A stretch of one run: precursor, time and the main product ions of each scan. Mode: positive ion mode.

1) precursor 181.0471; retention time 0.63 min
95.9738; 275 / 111.9696; 193 / 131.9711; 227 / 135.0629; 159 / 136.0796; 164 / 138.0668; 999 / 159.9664; 275 / 163.0594; 343 / 163.1214; 164 / 181.0459; 922

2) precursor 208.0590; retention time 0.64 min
89.0585; 106 / 94.0640; 94 / 105.0334; 203 / 144.0434; 189 / 162.0008; 102 / 162.0553; 999 / 163.0607; 114 / 190.0548; 174 / 191.1215; 184 / 208.0603; 206

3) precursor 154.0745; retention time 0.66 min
79.0401; 97 / 114.0424; 229 / 118.0927; 92 / 125.0483; 92 / 131.0204; 97 / 134.0206; 92 / 134.0562; 115 / 136.1076; 63 / 140.0223; 94 / 154.0743; 999

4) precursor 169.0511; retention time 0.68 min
85.9450; 80 / 111.0448; 142 / 122.0580; 83 / 123.0436; 999 / 135.0120; 89 / 140.0715; 86 / 146.0367; 80 / 150.0932; 92 / 157.0535; 92 / 169.0525; 191

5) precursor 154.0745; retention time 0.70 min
105.0342; 100 / 109.0746; 73 / 114.0427; 174 / 131.0527; 89 / 131.9755; 90 / 134.0572; 129 / 136.0363; 44 / 137.0222; 68 / 151.0246; 48 / 154.0749; 999

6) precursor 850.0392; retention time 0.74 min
319.9360; 94 / 384.1460; 72 / 543.9305; 96 / 645.2000; 67 / 655.9800; 71 / 675.9749; 225 / 676.0189; 106 / 808.0019; 999 / 808.9935; 264 / 850.0430; 294

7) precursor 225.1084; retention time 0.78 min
81.0648; 128 / 126.0551; 515 / 127.0454; 108 / 135.1054; 104 / 160.1149; 141 / 163.1267; 148 / 179.1215; 121 / 181.0995; 111 / 207.1150; 108 / 225.1093; 999

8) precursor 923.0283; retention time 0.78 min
245.9363; 144 / 247.9323; 252 / 321.9281; 146 / 433.9443; 116 / 453.9468; 120 / 545.9548; 139 / 565.9616; 330 / 677.9758; 748 / 789.9910; 999 / 790.9962; 142

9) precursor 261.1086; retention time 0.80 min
81.0318; 126 / 125.0630; 119 / 139.0410; 74 / 150.0245; 74 / 158.0637; 79 / 181.0348; 79 / 221.0303; 74 / 226.1046; 119 / 251.0854; 74 / 261.1091; 999

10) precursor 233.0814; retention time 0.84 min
105.0345; 999 / 124.0381; 590 / 155.9686; 573 / 167.0199; 557 / 180.1392; 540 / 191.0795; 704 / 197.0140; 966 / 205.0670; 540 / 215.0959; 704 / 218.0716; 868

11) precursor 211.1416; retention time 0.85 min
95.0854; 59 / 105.0326; 249 / 125.0591; 93 / 149.0586; 999 / 150.0641; 76 / 172.0232; 68 / 191.0648; 73 / 194.0901; 68 / 194.1224; 83 / 195.0679; 93

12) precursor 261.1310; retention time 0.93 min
86.0949; 74 / 105.0328; 65 / 132.1029; 182 / 143.1108; 109 / 171.0868; 103 / 180.0855; 79 / 198.1195; 79 / 217.0800; 66 / 230.1775; 60 / 261.1279; 999

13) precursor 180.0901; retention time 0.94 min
124.0512; 386 / 128.0522; 149 / 129.0197; 185 / 137.0845; 190 / 141.0558; 247 / 144.0574; 196 / 169.0216; 175 / 170.9533; 206 / 171.0860; 850 / 180.0932; 999

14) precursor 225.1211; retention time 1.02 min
87.0465; 93 / 126.0572; 104 / 127.0560; 107 / 147.0447; 107 / 161.1064; 979 / 162.1098; 143 / 178.0875; 143 / 207.1131; 988 / 208.1148; 196 / 225.1209; 999

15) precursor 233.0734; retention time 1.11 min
95.0463; 315 / 105.0345; 999 / 130.0573; 252 / 150.0417; 270 / 158.0700; 306 / 161.9918; 234 / 182.0819; 252 / 208.0221; 324 / 216.1010; 324 / 218.0723; 297

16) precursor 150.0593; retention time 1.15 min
77.0396; 90 / 79.0148; 151 / 93.0333; 78 / 95.0483; 122 / 105.0327; 999 / 106.0303; 99 / 132.0059; 84 / 140.0615; 122 / 142.0560; 87 / 150.0584; 674

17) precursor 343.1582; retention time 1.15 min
105.0337; 311 / 129.0542; 55 / 162.0918; 47 / 163.0303; 49 / 163.0761; 999 / 164.0777; 139 / 183.0972; 38 / 208.9958; 34 / 234.0899; 44 / 341.1709; 53

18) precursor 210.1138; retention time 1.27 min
105.0326; 104 / 123.0438; 49 / 135.0887; 87 / 149.0596; 999 / 166.9584; 75 / 187.1181; 70 / 191.1054; 53 / 204.1201; 53 / 207.0618; 54 / 210.1167; 151

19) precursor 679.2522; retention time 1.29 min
216.9426; 37 / 240.0764; 29 / 337.1083; 622 / 338.1063; 127 / 365.1372; 999 / 366.1367; 204 / 367.1422; 93 / 474.4279; 37 / 542.6667; 33 / 638.0402; 30

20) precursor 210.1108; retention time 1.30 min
105.0329; 166 / 124.0504; 35 / 147.0915; 37 / 149.0591; 999 / 153.0061; 33 / 165.0663; 45 / 168.0533; 33 / 182.0944; 41 / 191.0806; 50 / 195.0437; 36

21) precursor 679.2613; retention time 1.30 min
253.9664; 31 / 268.0625; 31 / 275.0289; 28 / 337.1073; 421 / 338.1074; 58 / 365.1375; 999 / 366.0891; 32 / 366.1386; 191 / 535.0577; 31 / 600.5955; 33

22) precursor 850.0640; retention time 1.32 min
245.9389; 131 / 379.0988; 72 / 431.4536; 80 / 635.9781; 110 / 675.9019; 68 / 675.9818; 129 / 807.9307; 84 / 808.0011; 999 / 809.0159; 215 / 810.0283; 70

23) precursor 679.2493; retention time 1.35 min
129.0508; 41 / 223.1001; 30 / 235.0935; 29 / 284.0331; 37 / 317.7472; 28 / 337.1035; 544 / 338.1060; 119 / 365.1355; 999 / 366.1397; 332 / 367.1425; 57

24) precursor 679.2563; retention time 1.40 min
163.0773; 57 / 193.0603; 43 / 337.1031; 559 / 338.1083; 89 / 365.1337; 999 / 366.1380; 336 / 367.1353; 57 / 418.1730; 46 / 485.0663; 41 / 613.5779; 38

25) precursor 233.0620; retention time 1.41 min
105.0343; 999 / 106.0333; 424 / 128.0668; 333 / 150.0562; 394 / 156.0877; 424 / 181.0367; 787 / 187.0891; 348 / 209.0645; 848 / 215.0220; 817 / 215.0577; 454

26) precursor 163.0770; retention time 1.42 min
105.0324; 644 / 117.0544; 83 / 123.0821; 73 / 127.0785; 83 / 135.0435; 100 / 135.0789; 73 / 145.0210; 73 / 151.0452; 120 / 161.0539; 93 / 163.0741; 999

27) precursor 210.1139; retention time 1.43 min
105.0322; 298 / 118.9491; 51 / 145.1061; 49 / 149.0601; 999 / 150.0607; 93 / 158.0503; 51 / 165.1008; 80 / 169.0919; 51 / 193.0978; 144 / 210.1125; 434

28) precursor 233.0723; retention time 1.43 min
105.0342; 57 / 156.0649; 37 / 163.0277; 31 / 163.0857; 39 / 188.0760; 32 / 197.0098; 62 / 210.9329; 32 / 215.0215; 39 / 223.1360; 37 / 233.0759; 999

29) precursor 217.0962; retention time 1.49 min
105.0352; 369 / 144.0815; 999 / 145.0832; 72 / 179.0003; 128 / 183.0946; 72 / 195.0522; 154 / 198.1099; 169 / 201.1158; 111 / 204.0511; 230 / 215.0164; 104

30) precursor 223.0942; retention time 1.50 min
77.0370; 29 / 84.9578; 31 / 113.9664; 38 / 180.9809; 34 / 191.0346; 30 / 197.0119; 50 / 203.0597; 42 / 208.1451; 31 / 211.1129; 30 / 223.0920; 999

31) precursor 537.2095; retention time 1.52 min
105.0241; 43 / 225.1140; 184 / 233.0710; 50 / 337.1053; 999 / 338.1054; 296 / 339.1140; 75 / 476.9867; 53 / 485.0749; 52 / 488.5635; 53 / 535.3135; 52

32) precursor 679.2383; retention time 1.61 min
167.9722; 25 / 243.1026; 35 / 323.9295; 26 / 337.1068; 519 / 338.1090; 74 / 365.1369; 999 / 365.2081; 25 / 366.1391; 217 / 367.1367; 32 / 584.5947; 27

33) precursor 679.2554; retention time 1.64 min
337.1052; 524 / 338.1024; 169 / 339.1083; 36 / 365.0457; 61 / 365.1353; 999 / 366.1063; 44 / 366.1418; 293 / 367.0779; 46 / 367.1461; 69 / 368.1490; 46

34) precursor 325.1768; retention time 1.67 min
130.1333; 90 / 136.0268; 90 / 181.1096; 92 / 201.0797; 95 / 207.1167; 585 / 208.1199; 127 / 263.1660; 92 / 323.1417; 103 / 323.1757; 100 / 325.1754; 999

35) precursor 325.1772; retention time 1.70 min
101.0565; 66 / 145.0311; 65 / 186.0051; 98 / 207.1133; 915 / 219.0840; 65 / 225.1258; 68 / 264.1208; 72 / 267.1430; 68 / 286.9803; 65 / 325.1792; 999

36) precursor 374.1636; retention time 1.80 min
105.0335; 77 / 116.0689; 81 / 149.0596; 441 / 206.0884; 86 / 246.0371; 93 / 287.1452; 115 / 326.1480; 90 / 356.1570; 93 / 372.2085; 90 / 374.1645; 999

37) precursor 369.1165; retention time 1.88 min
147.0163; 94 / 209.0847; 97 / 254.1661; 103 / 258.1338; 115 / 276.0894; 118 / 315.6953; 133 / 353.1350; 100 / 363.0522; 94 / 367.1450; 227 / 369.1124; 999

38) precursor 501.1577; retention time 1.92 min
97.0630; 767 / 137.0615; 836 / 185.0820; 999 / 207.1387; 743 / 264.9874; 790 / 320.0956; 929 / 325.1928; 906 / 370.1121; 906 / 404.7489; 883 / 456.1612; 790

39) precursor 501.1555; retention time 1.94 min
143.0675; 171 / 155.8234; 175 / 158.1160; 195 / 181.0463; 144 / 239.1255; 137 / 365.1372; 137 / 366.1371; 144 / 369.0994; 130 / 420.7793; 133 / 501.1546; 999

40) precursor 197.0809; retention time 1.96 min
95.0474; 99 / 95.0891; 97 / 123.0482; 122 / 125.0586; 256 / 131.9744; 109 / 151.0401; 939 / 154.1276; 99 / 179.0706; 460 / 181.0828; 127 / 197.0787; 999

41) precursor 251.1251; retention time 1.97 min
98.9869; 62 / 102.0925; 80 / 131.0011; 60 / 151.1253; 89 / 175.1171; 62 / 181.0519; 105 / 219.0690; 74 / 227.1268; 74 / 247.0827; 68 / 251.1264; 999

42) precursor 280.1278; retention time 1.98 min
139.0606; 84 / 154.0869; 123 / 163.0527; 73 / 165.0663; 302 / 176.0727; 88 / 182.0967; 88 / 205.0524; 79 / 234.0732; 88 / 261.0735; 75 / 280.1295; 999

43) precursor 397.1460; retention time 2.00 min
149.0827; 82 / 191.0668; 84 / 209.0788; 95 / 234.0886; 88 / 267.1374; 95 / 377.1659; 82 / 378.1452; 77 / 395.1213; 77 / 395.2149; 201 / 397.1496; 999

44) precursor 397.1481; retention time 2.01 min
178.0867; 54 / 210.0745; 51 / 234.0646; 66 / 235.0960; 72 / 251.1234; 69 / 306.1696; 93 / 322.1217; 51 / 326.1165; 54 / 395.2179; 106 / 397.1469; 999

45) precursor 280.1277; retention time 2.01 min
127.0349; 211 / 154.0626; 166 / 165.0623; 156 / 179.0707; 166 / 185.0895; 142 / 228.0955; 190 / 235.1473; 142 / 236.0848; 131 / 268.0800; 266 / 280.1282; 999

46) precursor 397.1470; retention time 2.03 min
140.0654; 73 / 149.9802; 59 / 188.1542; 61 / 235.0899; 80 / 237.1637; 68 / 250.1232; 58 / 313.8208; 59 / 395.1912; 133 / 395.2140; 165 / 397.1483; 999

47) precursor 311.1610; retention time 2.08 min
149.0581; 110 / 150.0541; 50 / 193.0945; 99 / 211.1076; 143 / 240.1382; 76 / 247.1083; 51 / 293.1451; 91 / 309.1333; 93 / 309.1817; 91 / 311.1590; 999

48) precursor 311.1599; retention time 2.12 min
149.0610; 75 / 193.0965; 103 / 194.1112; 57 / 195.1420; 52 / 209.1294; 211 / 242.1232; 49 / 293.1987; 70 / 309.1310; 172 / 309.1812; 999 / 311.1610; 621

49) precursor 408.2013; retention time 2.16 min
147.0431; 289 / 149.0599; 244 / 161.0588; 190 / 163.0747; 699 / 165.0525; 181 / 181.0874; 339 / 207.1051; 170 / 273.1103; 149 / 391.1898; 269 / 408.2049; 999

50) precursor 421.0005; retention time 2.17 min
167.9593; 81 / 183.1132; 92 / 198.9987; 85 / 223.0144; 105 / 239.0423; 98 / 255.9094; 87 / 403.1640; 92 / 418.1849; 144 / 419.0020; 757 / 420.9982; 999

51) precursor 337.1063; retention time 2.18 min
127.0773; 9 / 135.0468; 13 / 141.0615; 9 / 194.0808; 9 / 203.0171; 9 / 235.1085; 27 / 319.1263; 9 / 319.1714; 9 / 335.1617; 110 / 337.1041; 999

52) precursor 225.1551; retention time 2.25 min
124.0766; 61 / 153.0914; 56 / 158.0876; 61 / 161.0339; 82 / 178.0888; 88 / 179.1553; 86 / 207.1156; 80 / 207.1522; 232 / 223.1301; 59 / 225.1590; 999

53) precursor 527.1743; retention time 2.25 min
239.0950; 47 / 283.1079; 58 / 285.1099; 47 / 320.0591; 47 / 337.1067; 131 / 339.1157; 53 / 425.1174; 51 / 465.1791; 98 / 524.1743; 59 / 527.1745; 999

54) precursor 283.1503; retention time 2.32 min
97.0734; 77 / 145.0996; 81 / 152.0416; 93 / 152.1056; 84 / 172.0568; 188 / 220.1485; 86 / 225.1076; 81 / 265.1371; 221 / 281.1328; 146 / 283.1531; 999

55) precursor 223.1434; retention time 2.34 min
83.0511; 131 / 108.0636; 109 / 109.0491; 105 / 137.0583; 112 / 141.0955; 118 / 161.0701; 112 / 193.0886; 112 / 204.0605; 198 / 204.1389; 128 / 223.1427; 999

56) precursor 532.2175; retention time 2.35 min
275.0849; 63 / 282.0857; 46 / 297.1096; 51 / 325.1075; 67 / 342.1167; 72 / 473.1452; 822 / 474.1506; 176 / 475.1524; 48 / 530.2148; 65 / 532.2160; 999

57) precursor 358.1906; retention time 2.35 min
105.0333; 529 / 163.0740; 999 / 164.0725; 214 / 172.0609; 512 / 270.1231; 234 / 322.1824; 149 / 339.1475; 230 / 340.1592; 195 / 356.1517; 363 / 356.1832; 256

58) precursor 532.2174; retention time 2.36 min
149.0607; 101 / 194.0711; 78 / 231.0614; 97 / 283.1512; 112 / 298.1172; 92 / 325.1048; 84 / 342.1084; 146 / 473.1427; 656 / 474.1468; 289 / 532.2150; 999

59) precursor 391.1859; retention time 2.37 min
161.0589; 28 / 167.0711; 22 / 189.1263; 33 / 245.1302; 38 / 248.0869; 37 / 255.1097; 23 / 273.1240; 248 / 274.1243; 39 / 291.1332; 60 / 391.1850; 999

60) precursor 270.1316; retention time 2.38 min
81.0712; 79 / 84.0804; 60 / 97.1023; 73 / 149.0633; 56 / 205.0816; 50 / 211.1241; 68 / 224.1242; 79 / 251.1842; 49 / 268.2025; 50 / 270.1342; 999

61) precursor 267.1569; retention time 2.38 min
134.0887; 64 / 138.9982; 78 / 162.0140; 58 / 165.0777; 59 / 178.0543; 89 / 209.1128; 83 / 236.0161; 59 / 249.1107; 76 / 251.1361; 94 / 267.1569; 999

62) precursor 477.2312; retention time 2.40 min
129.1051; 61 / 173.0899; 50 / 267.1589; 108 / 268.1623; 104 / 271.0863; 54 / 298.1908; 56 / 460.1247; 54 / 474.2073; 62 / 475.2618; 62 / 477.2305; 999

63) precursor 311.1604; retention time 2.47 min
99.0811; 18 / 141.0660; 189 / 149.0588; 26 / 168.0822; 16 / 265.1423; 17 / 266.0992; 17 / 293.1481; 36 / 309.1334; 40 / 309.1808; 72 / 311.1599; 999

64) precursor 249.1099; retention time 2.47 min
132.1110; 58 / 175.0975; 43 / 184.0573; 61 / 189.0896; 44 / 194.1404; 46 / 218.0637; 67 / 225.0507; 52 / 234.1536; 58 / 247.1374; 52 / 249.1119; 999

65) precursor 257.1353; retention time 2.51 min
129.0139; 77 / 158.1163; 109 / 175.1278; 92 / 191.0525; 80 / 193.1450; 77 / 214.0587; 90 / 224.1278; 96 / 238.1022; 92 / 239.1330; 130 / 257.1352; 999

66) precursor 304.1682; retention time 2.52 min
132.0675; 87 / 149.0699; 181 / 153.0712; 130 / 159.0889; 71 / 160.0748; 106 / 181.0527; 76 / 285.0654; 80 / 302.1149; 179 / 302.1604; 96 / 304.1643; 999

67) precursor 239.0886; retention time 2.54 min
97.0792; 23 / 105.0342; 26 / 162.1054; 19 / 163.0759; 118 / 179.0887; 21 / 194.0832; 28 / 198.1151; 22 / 206.0531; 19 / 220.1309; 19 / 239.0887; 999

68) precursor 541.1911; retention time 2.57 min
149.0608; 181 / 191.0983; 156 / 195.0989; 140 / 254.0825; 126 / 285.0183; 162 / 407.1299; 129 / 498.4974; 329 / 507.4955; 277 / 525.2208; 148 / 541.1872; 999

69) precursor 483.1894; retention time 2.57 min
85.0857; 59 / 95.0498; 57 / 181.0512; 90 / 205.0907; 117 / 267.1164; 70 / 285.1146; 78 / 289.1913; 59 / 321.1326; 57 / 377.1081; 78 / 481.2610; 999

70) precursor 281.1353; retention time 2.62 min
123.0427; 289 / 137.0749; 119 / 138.0719; 134 / 178.1659; 113 / 207.1264; 152 / 235.0806; 152 / 246.1519; 119 / 265.0878; 128 / 275.1719; 110 / 281.1370; 999

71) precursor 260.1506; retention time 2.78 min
119.0873; 61 / 123.0800; 104 / 160.0657; 83 / 172.0615; 207 / 189.0624; 72 / 207.1385; 78 / 209.1501; 78 / 215.0911; 70 / 227.1638; 140 / 260.1521; 999

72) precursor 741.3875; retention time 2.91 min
133.0851; 14 / 181.0413; 15 / 321.1477; 13 / 389.1353; 15 / 392.2258; 12 / 720.4072; 12 / 737.4413; 24 / 738.4385; 26 / 739.4438; 15 / 741.3876; 999

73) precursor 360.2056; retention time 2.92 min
87.0422; 126 / 89.0601; 179 / 105.0348; 183 / 133.0838; 203 / 163.0746; 999 / 164.0799; 172 / 291.1952; 108 / 305.1547; 106 / 337.1650; 223 / 341.1575; 99

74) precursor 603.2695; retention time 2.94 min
209.0492; 29 / 227.0600; 139 / 245.0693; 338 / 246.0718; 28 / 263.0804; 391 / 264.0841; 41 / 281.0917; 27 / 415.1643; 999 / 416.1692; 199 / 433.1750; 46

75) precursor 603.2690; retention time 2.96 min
227.0600; 150 / 245.0697; 223 / 263.0800; 302 / 264.0840; 31 / 337.1035; 45 / 415.1631; 999 / 416.1688; 195 / 417.1711; 36 / 419.1651; 36 / 433.1797; 44

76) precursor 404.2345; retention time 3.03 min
89.0587; 999 / 111.0429; 186 / 133.0824; 635 / 166.0897; 165 / 239.1507; 155 / 277.0455; 192 / 317.2607; 182 / 402.1778; 165 / 402.2135; 145 / 402.2827; 203

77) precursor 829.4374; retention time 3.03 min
181.0491; 58 / 206.0885; 58 / 251.0357; 64 / 263.0913; 84 / 317.1755; 61 / 340.1966; 54 / 407.2642; 63 / 501.2113; 105 / 596.2399; 58 / 829.4358; 999

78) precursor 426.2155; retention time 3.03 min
133.0628; 161 / 245.1586; 188 / 254.1117; 209 / 281.1425; 198 / 337.1697; 168 / 423.2264; 225 / 423.7094; 296 / 424.1645; 192 / 424.2035; 370 / 426.2188; 999

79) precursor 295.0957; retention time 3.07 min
107.0505; 127 / 133.0649; 282 / 137.0456; 231 / 137.0936; 127 / 177.0896; 118 / 225.0946; 144 / 249.0957; 204 / 267.1017; 415 / 293.1538; 346 / 295.0932; 999

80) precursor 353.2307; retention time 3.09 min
209.1260; 77 / 210.1139; 72 / 289.2026; 78 / 296.1481; 69 / 333.2085; 91 / 335.1747; 72 / 337.1477; 69 / 351.1298; 86 / 351.1884; 190 / 353.2291; 999

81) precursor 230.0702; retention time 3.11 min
105.0332; 696 / 149.0592; 190 / 150.0626; 198 / 163.0285; 79 / 179.0021; 172 / 181.0392; 94 / 197.0117; 225 / 207.0531; 102 / 215.0231; 441 / 230.0704; 999

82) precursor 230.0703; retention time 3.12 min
105.0330; 506 / 106.0372; 85 / 149.0597; 188 / 150.0635; 204 / 160.9910; 66 / 163.0279; 89 / 179.0008; 134 / 197.0121; 237 / 215.0230; 317 / 230.0702; 999

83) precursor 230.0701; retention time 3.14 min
105.0333; 528 / 106.0379; 54 / 149.0599; 160 / 150.0627; 144 / 163.0268; 51 / 179.0023; 96 / 197.0112; 197 / 215.0218; 257 / 225.0661; 50 / 230.0707; 999

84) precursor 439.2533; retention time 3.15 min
89.0596; 190 / 133.0856; 165 / 144.0770; 93 / 166.0904; 76 / 177.1138; 65 / 188.1040; 73 / 210.1157; 38 / 232.1293; 50 / 233.0782; 999 / 282.0867; 96

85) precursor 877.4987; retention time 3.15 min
89.0615; 39 / 183.1058; 31 / 463.1118; 31 / 486.6630; 34 / 665.2365; 47 / 666.2275; 33 / 872.8013; 38 / 873.4542; 37 / 873.5407; 59 / 877.4962; 999

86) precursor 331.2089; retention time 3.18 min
105.0335; 95 / 149.0597; 999 / 150.0649; 101 / 181.0449; 37 / 185.0550; 37 / 229.0712; 40 / 229.1184; 45 / 329.1275; 37 / 329.1902; 103 / 331.2095; 824

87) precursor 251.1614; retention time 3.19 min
113.0599; 19 / 121.0661; 20 / 127.0752; 20 / 147.1173; 19 / 171.0599; 32 / 223.9997; 38 / 229.0154; 22 / 232.8333; 20 / 247.0856; 25 / 251.1610; 999

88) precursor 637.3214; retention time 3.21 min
271.1470; 112 / 285.1561; 87 / 338.1177; 79 / 343.1689; 676 / 344.1735; 993 / 345.1749; 200 / 469.2596; 104 / 633.8553; 176 / 635.2245; 98 / 637.3266; 999

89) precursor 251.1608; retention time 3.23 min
100.9939; 128 / 105.0687; 81 / 115.9586; 84 / 158.0123; 87 / 159.1155; 136 / 168.1072; 81 / 206.0880; 105 / 207.1509; 87 / 218.2164; 116 / 251.1636; 999

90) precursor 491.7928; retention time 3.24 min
87.0404; 239 / 133.0844; 999 / 144.0781; 321 / 177.1100; 436 / 254.1455; 242 / 265.1630; 231 / 276.1488; 250 / 483.2808; 570 / 483.7874; 294 / 490.2356; 239

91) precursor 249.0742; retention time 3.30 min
105.0275; 103 / 107.0864; 122 / 129.0538; 999 / 153.0576; 118 / 160.0760; 99 / 202.0982; 129 / 210.1292; 118 / 215.0186; 156 / 219.0678; 106 / 249.0735; 471

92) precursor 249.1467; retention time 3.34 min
137.9603; 98 / 141.1132; 90 / 145.1019; 85 / 164.0462; 75 / 182.1427; 85 / 204.1575; 82 / 207.1280; 93 / 211.1299; 103 / 247.0684; 85 / 249.1453; 999

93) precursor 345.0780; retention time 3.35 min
105.0334; 307 / 126.0940; 96 / 163.0749; 999 / 164.0790; 175 / 215.0899; 128 / 230.1388; 122 / 243.0526; 90 / 285.0526; 212 / 307.1934; 101 / 343.1660; 206

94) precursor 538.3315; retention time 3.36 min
89.0447; 150 / 89.0610; 873 / 133.0871; 999 / 155.1023; 242 / 177.1125; 523 / 199.1290; 250 / 295.1519; 166 / 337.1056; 429 / 535.2508; 152 / 536.2916; 258

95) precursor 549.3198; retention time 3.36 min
89.0607; 168 / 133.0864; 171 / 155.0985; 37 / 177.1121; 43 / 188.1011; 47 / 233.0799; 116 / 243.1524; 51 / 337.1050; 999 / 338.1096; 221 / 549.3121; 58

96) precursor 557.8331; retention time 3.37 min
133.0868; 999 / 203.0653; 599 / 225.1080; 639 / 233.0610; 649 / 378.1511; 540 / 461.2812; 639 / 549.3071; 810 / 549.8133; 720 / 555.3468; 599 / 556.0984; 599

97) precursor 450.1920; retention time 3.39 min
138.0886; 264 / 233.0799; 223 / 267.1014; 671 / 268.1060; 306 / 295.0949; 645 / 296.0986; 237 / 431.3317; 267 / 432.1843; 192 / 448.3465; 999 / 450.1942; 971

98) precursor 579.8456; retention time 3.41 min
87.0425; 387 / 146.0577; 483 / 177.1122; 530 / 337.1034; 483 / 339.1236; 605 / 571.8211; 421 / 572.3232; 415 / 577.3553; 815 / 578.2933; 462 / 579.8384; 999

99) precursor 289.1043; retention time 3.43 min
97.9921; 95 / 104.0719; 92 / 173.1393; 98 / 184.0752; 98 / 200.9815; 107 / 230.0962; 95 / 231.0613; 218 / 272.1566; 159 / 287.1589; 113 / 289.1032; 999

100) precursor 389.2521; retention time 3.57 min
119.0868; 32 / 149.0945; 43 / 221.1537; 29 / 245.1127; 28 / 277.0905; 29 / 339.1580; 40 / 377.0926; 38 / 387.2190; 31 / 387.2610; 28 / 389.2508; 999

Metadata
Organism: Homo sapiens
Acquired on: maXis
This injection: material: feces
Title: Danone fermentation study
Keywords: fecal, fermentation, fermented foods
MassIVE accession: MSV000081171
